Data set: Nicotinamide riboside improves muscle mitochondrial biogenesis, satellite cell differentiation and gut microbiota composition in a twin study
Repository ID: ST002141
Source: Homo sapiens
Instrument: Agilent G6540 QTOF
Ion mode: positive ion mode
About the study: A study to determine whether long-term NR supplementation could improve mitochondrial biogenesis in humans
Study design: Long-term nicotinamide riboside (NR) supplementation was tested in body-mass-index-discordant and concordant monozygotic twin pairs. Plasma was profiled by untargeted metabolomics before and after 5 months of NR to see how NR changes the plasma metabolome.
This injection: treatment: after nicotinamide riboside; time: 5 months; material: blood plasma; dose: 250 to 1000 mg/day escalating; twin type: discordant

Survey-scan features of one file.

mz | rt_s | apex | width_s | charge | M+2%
386.126 | 154 | 7.1e2 | 8 | - | -
114.128 | 154 | 4.4e2 | 4 | - | -
272.233 | 155 | 7.0e2 | 10 | - | -
312.157 | 155 | 5.5e2 | 7 | - | -
105.043 | 155 | 4.5e2 | 4 | - | -
265.117 | 155 | 4.4e2 | 7 | - | -
603.282 | 155 | 4.3e2 | 3 | - | -
64.016 | 155 | 2.2e3 | 9 | - | -
259.014 | 155 | 1.6e3 | 5 | - | -
330.098 | 155 | 7.2e2 | 3 | - | -
548.858 | 155 | 6.2e2 | 4 | - | -
167.153 | 155 | 4.2e2 | 10 | - | -
659.511 | 155 | 4.2e2 | 10 | - | -
224.130 | 155 | 4.1e2 | 4 | - | -
302.198 | 156 | 1.1e3 | 6 | - | -
300.042 | 156 | 7.3e2 | 3 | - | -
365.344 | 156 | 7.1e2 | 11 | - | -
182.985 | 156 | 5.5e2 | 21 | - | -
185.163 | 156 | 5.3e2 | 4 | - | -
111.091 | 156 | 4.1e2 | 10 | - | -
538.539 | 156 | 4.1e2 | 15 | - | -
190.051 | 156 | 9.8e2 | 4 | - | -
359.123 | 156 | 8.5e2 | 13 | - | -
289.293 | 156 | 5.2e2 | 5 | - | -
234.222 | 157 | 5.4e2 | 31 | - | -
310.132 | 157 | 4.5e2 | 5 | - | -
209.102 | 158 | 1.3e3 | 4 | - | -
250.178 | 158 | 5.6e2 | 5 | - | -
213.196 | 158 | 5.3e2 | 7 | - | -
288.087 | 158 | 4.9e2 | 13 | - | -
364.143 | 158 | 4.9e2 | 11 | - | -
484.396 | 158 | 3.9e2 | 5 | - | -
236.939 | 159 | 4.9e2 | 13 | - | -
198.157 | 159 | 4.7e2 | 10 | - | -
336.313 | 160 | 1.1e3 | 7 | - | -
231.084 | 160 | 9.3e2 | 5 | - | -
195.148 | 160 | 6.7e2 | 13 | - | -
385.349 | 160 | 6.1e2 | 10 | - | -
672.526 | 160 | 5.8e2 | 11 | - | -
213.142 | 160 | 4.7e2 | 6 | - | -
148.112 | 160 | 4.5e2 | 9 | - | -
710.212 | 160 | 4.3e2 | 8 | - | -
629.504 | 160 | 3.9e2 | 10 | - | -
377.326 | 160 | 1.1e3 | 49 | - | -
382.379 | 160 | 8.3e2 | 18 | - | -
557.446 | 160 | 6.4e2 | 35 | - | -
199.129 | 160 | 6.3e2 | 12 | - | -
237.231 | 160 | 6.1e2 | 11 | - | -
169.133 | 160 | 4.2e2 | 10 | - | -
133.077 | 160 | 4.1e2 | 7 | - | -
675.676 | 160 | 4.1e2 | 6 | - | -
372.274 | 161 | 4.2e2 | 16 | - | -
195.184 | 161 | 4.7e2 | 10 | - | -
344.227 | 161 | 4.0e2 | 11 | - | -
350.291 | 162 | 4.7e2 | 14 | - | -
222.113 | 162 | 3.9e2 | 4 | - | -
396.360 | 162 | 3.8e2 | 5 | - | -
105.954 | 163 | 1.2e3 | 76 | - | -
453.784 | 163 | 5.2e2 | 8 | - | -
119.088 | 163 | 4.6e2 | 7 | - | -
256.262 | 163 | 4.2e2 | 21 | - | -
356.078 | 163 | 4.2e2 | 19 | - | -
541.449 | 163 | 6.7e2 | 79 | - | -
378.325 | 163 | 6.0e2 | 12 | - | -
178.160 | 163 | 4.8e2 | 7 | - | -
470.811 | 163 | 4.7e2 | 26 | - | -
676.680 | 163 | 3.9e2 | 4 | - | -
316.322 | 164 | 6.4e2 | 18 | - | -
141.959 | 164 | 5.4e2 | 5 | - | -
172.097 | 164 | 4.1e2 | 9 | - | -
252.035 | 164 | 4.0e2 | 3 | - | -
105.043 | 164 | 4.5e2 | 12 | - | -
408.327 | 164 | 4.2e2 | 3 | - | -
398.373 | 164 | 4.1e2 | 16 | - | -
155.118 | 164 | 3.9e2 | 15 | - | -
192.102 | 165 | 4.9e2 | 5 | - | -
710.203 | 165 | 4.8e2 | 3 | - | -
288.230 | 165 | 3.9e2 | 5 | - | -
242.223 | 166 | 8.1e2 | 4 | - | -
246.134 | 166 | 7.5e2 | 4 | - | -
142.097 | 166 | 6.0e2 | 13 | - | -
422.349 | 166 | 5.7e2 | 5 | - | -
410.345 | 166 | 4.0e2 | 7 | - | -
498.399 | 166 | 3.9e2 | 8 | - | -
285.300 | 166 | 7.6e2 | 12 | - | -
644.495 | 166 | 7.0e2 | 27 | - | -
300.202 | 166 | 7.0e2 | 16 | - | -
251.185 | 166 | 6.5e2 | 12 | - | -
334.305 | 166 | 5.3e2 | 5 | - | -
806.568 | 166 | 4.0e2 | 25 | - | -
243.288 | 167 | 1.0e3 | 31 | - | -
428.334 | 167 | 8.0e2 | 10 | - | -
144.066 | 167 | 6.8e2 | 5 | - | -
316.317 | 167 | 4.7e2 | 7 | - | -
651.534 | 167 | 4.0e2 | 3 | - | -
318.190 | 167 | 1.8e3 | 5 | 1 | -
354.335 | 167 | 4.5e2 | 7 | - | -
214.180 | 167 | 4.3e2 | 11 | - | -
453.786 | 167 | 4.1e2 | 16 | - | -
199.180 | 167 | 4.1e2 | 10 | - | -
229.197 | 168 | 7.1e2 | 16 | - | -
162.127 | 168 | 4.8e2 | 37 | - | -
428.379 | 168 | 4.7e2 | 3 | - | -
265.117 | 168 | 4.6e2 | 4 | - | -
114.092 | 168 | 4.4e2 | 5 | - | -
224.128 | 169 | 5.9e2 | 4 | - | -
429.341 | 169 | 4.7e2 | 7 | - | -
408.332 | 169 | 4.0e2 | 8 | - | -
158.118 | 169 | 1.6e3 | 4 | - | -
887.564 | 170 | 5.5e2 | 5 | 1 | -
907.531 | 170 | 4.6e2 | 3 | - | -
931.528 | 170 | 4.4e2 | 6 | - | -
169.133 | 170 | 4.3e2 | 6 | - | -
909.546 | 171 | 1.5e3 | 5 | 1 | 23
336.316 | 171 | 9.5e2 | 20 | - | -
625.518 | 171 | 6.8e2 | 7 | 1 | -
182.984 | 171 | 6.1e2 | 7 | - | -
213.197 | 171 | 4.8e2 | 6 | - | -
255.207 | 171 | 4.3e2 | 10 | - | -
263.112 | 171 | 1.1e3 | 6 | - | -
425.370 | 171 | 6.0e2 | 6 | - | -
174.125 | 171 | 4.8e2 | 43 | - | -
208.170 | 171 | 4.1e2 | 11 | - | -
263.110 | 172 | 9.1e2 | 6 | - | -
227.154 | 172 | 7.5e2 | 5 | - | -
337.144 | 172 | 7.1e2 | 10 | - | -
250.178 | 172 | 4.5e2 | 10 | - | -
266.223 | 173 | 8.6e2 | 13 | - | -
289.292 | 174 | 5.9e2 | 14 | - | -
214.183 | 174 | 5.0e2 | 5 | - | -
410.351 | 174 | 3.9e2 | 4 | - | -
391.284 | 174 | 5.6e2 | 42 | - | -
572.455 | 174 | 4.1e2 | 6 | - | -
759.572 | 174 | 4.0e2 | 7 | - | -
243.206 | 175 | 5.5e2 | 5 | - | -
180.101 | 175 | 5.0e2 | 5 | - | -
160.133 | 175 | 4.5e2 | 5 | - | -
223.217 | 175 | 4.2e2 | 9 | - | -
406.201 | 175 | 4.2e2 | 5 | - | -
166.086 | 175 | 5.9e2 | 7 | - | -
257.221 | 175 | 5.4e2 | 12 | - | -
265.117 | 175 | 4.7e2 | 10 | - | -
556.442 | 176 | 1.6e3 | 155 | - | -
158.067 | 176 | 9.6e2 | 4 | - | -
156.113 | 176 | 6.7e2 | 12 | - | -
145.133 | 176 | 5.9e2 | 4 | - | -
364.341 | 177 | 1.7e3 | 67 | - | -
239.149 | 177 | 1.0e3 | 11 | - | -
285.297 | 177 | 9.6e2 | 9 | - | -
378.328 | 177 | 5.5e2 | 15 | - | -
325.201 | 177 | 4.4e2 | 15 | - | -
308.294 | 177 | 2.0e3 | 21 | - | -
599.503 | 177 | 1.3e3 | 5 | 1 | -
198.158 | 177 | 4.1e2 | 4 | - | -
227.170 | 178 | 1.1e3 | 3 | - | -
881.513 | 178 | 7.5e2 | 5 | 1 | -
262.254 | 178 | 6.6e2 | 4 | - | -
708.496 | 178 | 5.3e2 | 27 | - | -
218.079 | 178 | 4.6e2 | 5 | - | -
396.359 | 178 | 4.2e2 | 13 | - | -
408.176 | 178 | 4.0e2 | 5 | - | -
629.548 | 178 | 1.0e3 | 6 | 1 | -
312.156 | 178 | 5.8e2 | 22 | - | -
283.174 | 178 | 4.8e2 | 7 | - | -
141.103 | 178 | 4.8e2 | 4 | - | -
911.559 | 178 | 4.6e2 | 7 | - | -
90.935 | 179 | 7.0e2 | 4 | - | -
538.537 | 179 | 5.7e2 | 31 | - | -
346.130 | 179 | 5.0e2 | 7 | - | -
672.522 | 179 | 4.8e2 | 6 | - | -
710.205 | 179 | 4.6e2 | 10 | - | -
422.344 | 179 | 4.5e2 | 15 | - | -
334.138 | 179 | 4.2e2 | 11 | - | -
601.513 | 179 | 3.9e2 | 5 | - | -
229.195 | 179 | 3.9e2 | 7 | - | -
688.521 | 180 | 4.5e2 | 24 | - | -
214.182 | 180 | 4.4e2 | 4 | - | -
408.331 | 180 | 4.4e2 | 12 | - | -
203.065 | 180 | 7.7e2 | 6 | - | -
440.378 | 180 | 4.6e2 | 9 | - | -
227.211 | 180 | 4.2e2 | 7 | - | -
659.511 | 180 | 4.0e2 | 34 | - | -
243.207 | 181 | 8.2e2 | 7 | - | -
469.393 | 181 | 7.3e2 | 16 | - | -
145.985 | 181 | 7.2e2 | 14 | - | -
319.284 | 181 | 5.5e2 | 16 | - | -
276.196 | 182 | 1.1e3 | 13 | - | -
197.129 | 182 | 8.1e2 | 6 | - | -
601.471 | 182 | 5.8e2 | 42 | - | -
347.314 | 182 | 5.1e2 | 21 | - | -
157.170 | 182 | 4.8e2 | 17 | - | -
195.185 | 182 | 6.1e2 | 18 | - | -
364.308 | 182 | 5.5e2 | 21 | - | -
237.232 | 182 | 5.4e2 | 11 | - | -
333.300 | 183 | 9.8e2 | 4 | 1 | -
351.329 | 183 | 7.5e2 | 28 | - | -
702.534 | 183 | 5.2e2 | 23 | - | -
208.134 | 183 | 4.4e2 | 7 | - | -
123.055 | 183 | 4.3e2 | 18 | - | -
256.263 | 183 | 4.0e2 | 4 | - | -
604.384 | 183 | 7.8e2 | 13 | 1 | -
337.142 | 183 | 7.4e2 | 12 | - | -
585.475 | 183 | 5.1e2 | 22 | - | -
155.117 | 183 | 4.8e2 | 9 | - | -
172.957 | 183 | 4.5e2 | 6 | - | -
364.140 | 183 | 4.3e2 | 6 | - | -
285.297 | 184 | 7.0e2 | 3 | - | -
282.280 | 184 | 6.5e2 | 10 | - | -
759.571 | 184 | 4.1e2 | 7 | - | -
150.113 | 185 | 2.0e3 | 5 | - | -
603.533 | 185 | 7.6e2 | 9 | - | -
199.129 | 185 | 5.5e2 | 5 | - | -
406.328 | 185 | 4.5e2 | 8 | - | -
119.089 | 185 | 4.0e2 | 12 | - | -
251.187 | 185 | 3.9e2 | 10 | - | -
312.158 | 185 | 3.9e2 | 4 | - | -
663.453 | 185 | 2.1e3 | 105 | - | -
601.519 | 185 | 9.0e2 | 7 | 1 | -
336.313 | 185 | 8.1e2 | 6 | - | -
181.132 | 185 | 5.2e2 | 7 | - | -
231.170 | 185 | 4.8e2 | 8 | - | -
234.097 | 185 | 4.0e2 | 7 | - | -
440.384 | 185 | 4.0e2 | 13 | - | -
157.133 | 186 | 5.3e2 | 10 | - | -
354.338 | 186 | 4.2e2 | 5 | - | -
229.199 | 186 | 7.1e2 | 9 | - | -
166.085 | 186 | 5.0e2 | 4 | - | -
453.345 | 186 | 4.1e2 | 10 | - | -
309.298 | 187 | 5.2e2 | 10 | - | -
195.149 | 187 | 4.9e2 | 13 | - | -
127.934 | 187 | 4.6e2 | 3 | - | -
86.908 | 188 | 1.5e3 | 4 | - | -
224.127 | 188 | 4.6e2 | 7 | - | -
288.290 | 188 | 1.7e3 | 101 | - | -
227.175 | 188 | 1.2e3 | 16 | - | -
125.939 | 188 | 1.1e3 | 4 | - | -
615.487 | 188 | 6.6e2 | 34 | - | -
283.175 | 188 | 4.5e2 | 6 | - | -
675.678 | 188 | 4.4e2 | 11 | - | -
604.536 | 188 | 4.0e2 | 7 | - | -
280.237 | 188 | 3.9e2 | 7 | - | -
285.298 | 189 | 5.0e2 | 10 | - | -
153.101 | 189 | 3.9e2 | 4 | - | -
132.102 | 189 | 1.8e3 | 12 | - | -
257.222 | 189 | 4.5e2 | 4 | - | -
212.142 | 190 | 1.3e3 | 6 | - | -
428.383 | 190 | 6.5e2 | 22 | - | -
251.155 | 190 | 3.9e2 | 10 | - | -
363.312 | 191 | 7.7e2 | 13 | - | -
158.964 | 191 | 6.6e2 | 10 | - | -
272.234 | 191 | 5.1e2 | 7 | - | -
171.149 | 191 | 4.7e2 | 13 | - | -
470.810 | 191 | 4.0e2 | 23 | - | -
494.811 | 191 | 9.7e2 | 23 | - | -
203.065 | 191 | 5.7e2 | 9 | - | -
251.183 | 191 | 4.9e2 | 4 | - | -
127.086 | 191 | 4.0e2 | 16 | - | -
528.434 | 191 | 3.9e2 | 25 | - | -
199.127 | 192 | 7.0e2 | 11 | - | -
378.323 | 192 | 7.0e2 | 13 | - | -
143.120 | 192 | 5.9e2 | 5 | - | -
60.080 | 193 | 1.1e3 | 7 | - | -
577.517 | 193 | 8.1e2 | 4 | - | -
644.493 | 193 | 6.1e2 | 9 | - | -
347.315 | 193 | 4.6e2 | 5 | - | -
407.238 | 193 | 1.2e3 | 4 | - | -
226.105 | 193 | 9.6e2 | 4 | - | -
575.498 | 193 | 8.3e2 | 7 | - | -
322.286 | 193 | 8.1e2 | 20 | - | -
131.163 | 193 | 5.2e2 | 7 | - | -
213.143 | 193 | 4.7e2 | 7 | - | -
672.525 | 193 | 4.2e2 | 11 | - | -
289.293 | 193 | 4.0e2 | 12 | - | -
600.467 | 194 | 9.9e2 | 12 | - | -
312.320 | 194 | 5.3e2 | 4 | - | -
162.113 | 194 | 3.9e2 | 5 | - | -
391.343 | 194 | 6.1e2 | 12 | - | -
157.134 | 194 | 5.8e2 | 4 | - | -
262.254 | 194 | 4.4e2 | 14 | - | -
181.131 | 195 | 4.7e2 | 7 | - | -
358.836 | 196 | 8.8e2 | 3 | - | -
281.091 | 196 | 5.4e2 | 3 | - | -
701.409 | 196 | 1.1e3 | 5 | 1 | -
422.304 | 196 | 8.7e2 | 5 | - | -
212.146 | 196 | 8.3e2 | 7 | - | -
274.874 | 196 | 6.6e2 | 3 | - | -
190.911 | 196 | 6.2e2 | 4 | - | -
454.373 | 196 | 5.2e2 | 21 | - | -
244.078 | 197 | 1.1e3 | 4 | - | -
189.053 | 197 | 9.8e2 | 5 | - | -
266.153 | 197 | 8.8e2 | 3 | - | -
142.085 | 197 | 5.4e2 | 4 | - | -
625.312 | 197 | 4.8e2 | 9 | - | -
603.520 | 197 | 4.2e2 | 7 | - | -
183.006 | 197 | 2.1e3 | 4 | - | -
546.729 | 197 | 9.1e2 | 2 | - | -
714.651 | 197 | 6.8e2 | 7 | - | -
921.555 | 197 | 6.3e2 | 5 | - | -
837.593 | 197 | 6.1e2 | 3 | - | -
466.292 | 197 | 5.8e2 | 6 | - | -
326.042 | 197 | 5.0e2 | 5 | - | -
713.652 | 197 | 4.0e2 | 2 | - | -
1300.380 | 198 | 2.1e3 | 7 | - | -
628.691 | 198 | 1.9e3 | 7 | - | -
1134.457 | 198 | 1.5e3 | 6 | 1 | -
1466.301 | 198 | 1.1e3 | 6 | - | -
1302.378 | 198 | 1.1e3 | 7 | 1 | 36
966.533 | 198 | 9.2e2 | 7 | - | -
1257.399 | 198 | 7.5e2 | 5 | 1 | 88
1594.236 | 198 | 7.1e2 | 5 | - | -
357.240 | 198 | 6.1e2 | 9 | - | -
630.689 | 198 | 5.6e2 | 7 | - | -
233.081 | 198 | 4.9e2 | 7 | - | -
1384.341 | 199 | 2.0e3 | 6 | 1 | -
1468.302 | 199 | 1.6e3 | 6 | 1 | 60
1552.262 | 199 | 1.5e3 | 6 | - | -
1050.495 | 199 | 1.5e3 | 7 | 1 | -
547.360 | 199 | 1.5e3 | 7 | - | -
1298.380 | 199 | 1.4e3 | 7 | 1 | -
963.539 | 199 | 1.2e3 | 5 | - | -
1554.261 | 199 | 1.2e3 | 6 | 1 | 30
882.572 | 199 | 1.0e3 | 7 | - | -
1173.436 | 199 | 9.3e2 | 5 | 1 | 66
1089.483 | 199 | 7.6e2 | 5 | - | -
1341.361 | 199 | 7.4e2 | 5 | 1 | -
577.371 | 199 | 7.2e2 | 7 | - | -
1006.516 | 199 | 6.8e2 | 5 | 1 | 42
416.286 | 199 | 5.8e2 | 8 | - | -
1510.280 | 199 | 5.7e2 | 5 | 1 | 65
1172.437 | 199 | 4.9e2 | 6 | - | -
1426.827 | 199 | 3.8e2 | 4 | 2 | -
459.308 | 199 | 2.2e3 | 9 | 1 | -
376.806 | 199 | 1.2e3 | 6 | - | -
445.292 | 199 | 1.2e3 | 7 | - | -
489.318 | 199 | 1.0e3 | 8 | - | -
1217.419 | 199 | 8.7e2 | 6 | 1 | -
126.920 | 199 | 5.3e2 | 5 | - | -
1593.243 | 199 | 4.5e2 | 5 | - | -
1220.414 | 199 | 4.2e2 | 8 | - | -
649.430 | 199 | 3.8e2 | 7 | - | -
1173.938 | 199 | 3.8e2 | 4 | - | -
503.334 | 200 | 1.9e3 | 8 | - | -
1214.419 | 200 | 1.6e3 | 7 | 1 | -
429.297 | 200 | 1.4e3 | 9 | - | -
1090.478 | 200 | 1.2e3 | 5 | 1 | -
798.611 | 200 | 1.0e3 | 7 | - | -
517.351 | 200 | 7.9e2 | 9 | 1 | -
635.414 | 200 | 7.6e2 | 8 | - | -
922.553 | 200 | 6.4e2 | 3 | - | -
1467.302 | 200 | 6.1e2 | 5 | - | -
1260.406 | 200 | 4.3e2 | 4 | - | -
473.324 | 200 | 1.1e3 | 9 | - | -
533.343 | 200 | 1.1e3 | 7 | 1 | -
1386.341 | 200 | 1.0e3 | 5 | - | -
517.346 | 200 | 8.7e2 | 5 | - | -
965.537 | 200 | 8.7e2 | 5 | - | -
294.842 | 200 | 7.5e2 | 5 | - | -
265.131 | 200 | 5.9e2 | 7 | - | -
1004.513 | 200 | 5.1e2 | 6 | - | -
621.401 | 200 | 4.2e2 | 6 | - | -
415.281 | 201 | 2.1e3 | 9 | - | -
712.652 | 201 | 2.1e3 | 7 | - | -
1216.419 | 201 | 2.0e3 | 7 | - | -
1382.343 | 201 | 1.4e3 | 6 | 1 | -
1301.380 | 201 | 9.5e2 | 5 | - | -
1005.519 | 201 | 7.3e2 | 6 | - | -
1550.260 | 201 | 7.2e2 | 6 | - | -
920.549 | 201 | 6.4e2 | 2 | - | -
1344.358 | 201 | 5.0e2 | 4 | - | -
1428.316 | 201 | 4.6e2 | 5 | - | -
1471.306 | 201 | 4.0e2 | 5 | - | -
156.042 | 202 | 1.7e3 | 9 | - | -
591.387 | 202 | 1.1e3 | 9 | 1 | -
561.374 | 202 | 7.9e2 | 9 | 1 | -
1425.323 | 202 | 5.3e2 | 5 | 1 | -
460.310 | 202 | 5.1e2 | 4 | - | -
1136.457 | 202 | 4.1e2 | 5 | - | -
371.256 | 202 | 1.6e3 | 8 | 1 | -
462.768 | 202 | 6.3e2 | 5 | - | -
605.403 | 202 | 4.9e2 | 3 | - | -
430.304 | 202 | 4.7e2 | 4 | - | -
474.326 | 202 | 4.3e2 | 6 | - | -
679.438 | 202 | 4.1e2 | 9 | - | -
401.267 | 203 | 1.4e3 | 9 | - | -
385.271 | 203 | 1.3e3 | 4 | - | -
196.075 | 203 | 9.9e2 | 5 | - | -
417.279 | 203 | 4.4e2 | 6 | - | -
266.151 | 204 | 1.0e3 | 2 | - | -
158.155 | 204 | 6.2e2 | 6 | - | -
130.159 | 204 | 1.9e3 | 6 | 1 | -
109.076 | 204 | 4.5e2 | 4 | - | -
262.253 | 204 | 4.3e2 | 5 | - | -
158.117 | 205 | 1.7e3 | 5 | - | -
817.713 | 205 | 1.6e3 | 2 | - | -
815.717 | 205 | 1.5e3 | 2 | - | -
859.573 | 205 | 1.4e3 | 2 | - | -
861.567 | 205 | 1.4e3 | 2 | - | -
838.645 | 205 | 1.4e3 | 2 | - | -
857.574 | 205 | 1.4e3 | 2 | - | -
840.640 | 205 | 1.3e3 | 2 | - | -
